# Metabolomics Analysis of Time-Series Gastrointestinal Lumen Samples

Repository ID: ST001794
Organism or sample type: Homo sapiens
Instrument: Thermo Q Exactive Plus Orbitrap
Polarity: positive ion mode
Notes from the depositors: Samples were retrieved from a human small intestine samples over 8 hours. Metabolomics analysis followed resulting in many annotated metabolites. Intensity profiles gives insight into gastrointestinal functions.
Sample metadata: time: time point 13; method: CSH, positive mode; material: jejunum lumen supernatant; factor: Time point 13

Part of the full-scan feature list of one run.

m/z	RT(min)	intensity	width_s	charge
824.620	5.48	1.2e5	2	-
214.151	5.49	4.6e5	2	-
214.958	5.49	1.7e5	3	-
213.228	5.49	1.7e5	3	-
225.210	5.50	2.4e5	18	-
196.162	5.50	1.2e5	4	-
259.149	5.51	6.5e5	254	-
447.349	5.51	3.3e5	31	-
931.491	5.51	1.7e5	3	-
291.244	5.51	1.2e5	13	-
214.032	5.52	6.7e5	8	-
274.275	5.52	4.0e5	150	-
343.333	5.52	3.7e5	15	-
756.556	5.52	2.7e5	6	1
241.175	5.52	2.4e5	40	-
301.196	5.52	2.2e5	50	-
450.360	5.52	2.1e5	5	-
214.113	5.52	1.6e5	6	-
198.197	5.52	1.4e5	4	-
315.211	5.52	1.4e5	11	-
385.381	5.52	1.2e5	3	-
401.376	5.52	1.2e5	2	-
341.318	5.53	2.4e5	31	-
441.411	5.53	1.8e5	3	1
172.134	5.53	1.2e5	5	-
236.169	5.53	6.3e5	6	-
423.400	5.53	5.2e5	4	1
187.062	5.53	3.2e5	53	-
242.122	5.53	2.5e5	68	-
1568.040	5.53	1.6e5	3	1
838.657	5.54	7.0e5	4	1
280.265	5.54	6.9e5	30	1
852.673	5.54	6.5e5	4	1
564.537	5.54	4.0e5	4	1
327.291	5.54	2.1e5	3	-
294.244	5.54	1.9e5	6	-
144.885	5.54	1.9e5	4	-
1182.281	5.54	1.7e5	3	2
795.588	5.54	1.5e5	3	-
1524.076	5.55	5.5e5	3	1
144.881	5.55	3.5e5	4	-
465.379	5.55	3.1e5	13	-
1519.120	5.55	3.1e5	3	1
192.141	5.55	3.0e5	4	-
304.179	5.55	2.3e5	4	-
192.146	5.55	1.9e5	5	-
298.275	5.55	1.8e5	13	-
824.641	5.55	1.8e5	3	1
1192.808	5.55	1.8e5	2	1
789.502	5.55	1.7e5	3	-
145.132	5.55	1.6e5	3	-
844.690	5.55	1.4e5	2	-
192.392	5.55	1.4e5	3	-
214.036	5.56	5.6e5	4	-
475.416	5.56	3.8e5	4	1
1546.057	5.56	2.4e5	4	1
297.263	5.56	1.3e5	6	-
200.075	5.56	2.7e5	151	-
130.162	5.56	1.3e5	17	-
576.537	5.57	2.3e5	4	-
135.102	5.58	6.5e5	12	-
796.520	5.58	5.9e5	6	1
214.145	5.58	4.5e5	5	-
1264.901	5.58	3.2e5	2	1
1221.834	5.58	2.9e5	2	-
350.255	5.58	2.4e5	13	-
562.522	5.58	2.0e5	4	1
359.328	5.58	1.9e5	9	-
1278.916	5.58	1.9e5	2	1
788.627	5.58	1.8e5	4	1
190.144	5.58	1.8e5	4	-
1199.779	5.59	6.6e5	4	1
142.004	5.59	4.6e5	36	-
863.504	5.59	3.9e5	8	1
422.328	5.59	1.7e5	3	-
1215.754	5.61	2.7e5	5	1
850.559	5.61	2.5e5	4	1
497.398	5.61	2.2e5	4	-
513.373	5.61	1.5e5	3	-
218.085	5.61	1.2e5	15	-
1096.741	5.61	1.2e5	1	-
178.123	5.61	1.2e5	2	-
220.052	5.62	1.5e5	28	-
750.589	5.63	1.2e5	4	-
214.146	5.64	6.5e5	22	-
803.547	5.64	1.4e5	4	-
430.245	5.65	1.2e5	6	-
561.528	5.66	2.6e5	4	-
566.482	5.66	7.9e5	4	1
214.036	5.66	4.5e5	8	-
214.113	5.66	1.9e5	11	-
522.599	5.66	1.7e5	5	1
158.191	5.66	1.4e5	8	-
582.456	5.66	1.4e5	3	-
196.181	5.68	1.8e5	21	-
158.035	5.68	1.2e5	14	-
214.145	5.70	4.3e5	3	1
608.527	5.70	2.1e5	4	1
215.106	5.70	1.2e5	11	-
135.102	5.70	5.6e5	4	-
